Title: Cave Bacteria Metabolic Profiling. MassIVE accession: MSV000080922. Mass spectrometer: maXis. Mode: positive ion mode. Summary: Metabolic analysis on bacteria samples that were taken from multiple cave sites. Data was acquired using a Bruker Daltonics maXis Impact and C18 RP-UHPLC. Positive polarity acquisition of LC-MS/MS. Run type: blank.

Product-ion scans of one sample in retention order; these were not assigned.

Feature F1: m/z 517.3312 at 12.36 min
172.203:17 200.234:98 201.243:24 202.243:12 228.269:11 242.282:14 243.281:11 256.298:34 270.313:78 517.333:100

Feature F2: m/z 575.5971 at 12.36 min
116.143:5 186.222:3 200.236:29 201.235:3 228.266:13 229.273:8 242.287:6 270.314:100 271.318:14 298.344:5

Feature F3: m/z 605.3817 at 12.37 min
200.235:25 242.293:9 256.296:10 257.301:14 270.312:100 271.319:16 272.799:9 298.344:21 603.431:8 605.384:36

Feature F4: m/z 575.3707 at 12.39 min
102.127:4 200.237:37 201.237:8 228.266:10 229.275:5 234.179:4 270.313:100 271.315:10 298.336:8 575.373:31

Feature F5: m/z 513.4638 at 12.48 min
116.144:4 171.192:3 172.201:5 179.035:4 199.862:4 200.242:100 201.243:15 242.288:12 243.303:3 270.319:13

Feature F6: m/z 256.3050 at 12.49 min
100.109:2 130.162:1 142.163:4 144.178:28 145.180:5 158.194:2 184.222:2 186.226:10 202.215:2 256.304:100

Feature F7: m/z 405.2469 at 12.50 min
128.148:9 130.161:100 131.166:32 192.029:8 200.242:73 201.244:9 242.285:9 243.290:8 270.319:37 271.323:10

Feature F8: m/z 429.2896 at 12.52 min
102.127:12 199.864:11 200.242:49 261.901:10 324.343:9 370.689:10 379.455:10 427.250:12 427.332:9 429.291:100

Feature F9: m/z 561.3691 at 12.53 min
130.166:14 200.241:58 201.238:13 270.322:37 284.334:10 298.354:26 299.358:16 441.822:14 496.849:10 561.370:100

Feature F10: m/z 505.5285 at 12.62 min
186.225:3 200.240:11 242.289:6 270.320:100 271.324:22 272.328:5

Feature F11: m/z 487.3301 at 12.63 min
86.105:4 116.143:4 144.175:4 200.193:4 200.240:100 201.244:13 228.275:7 270.319:17 271.329:4 487.327:50

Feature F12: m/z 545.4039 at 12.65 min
200.241:100 201.244:19 270.318:17 271.323:3
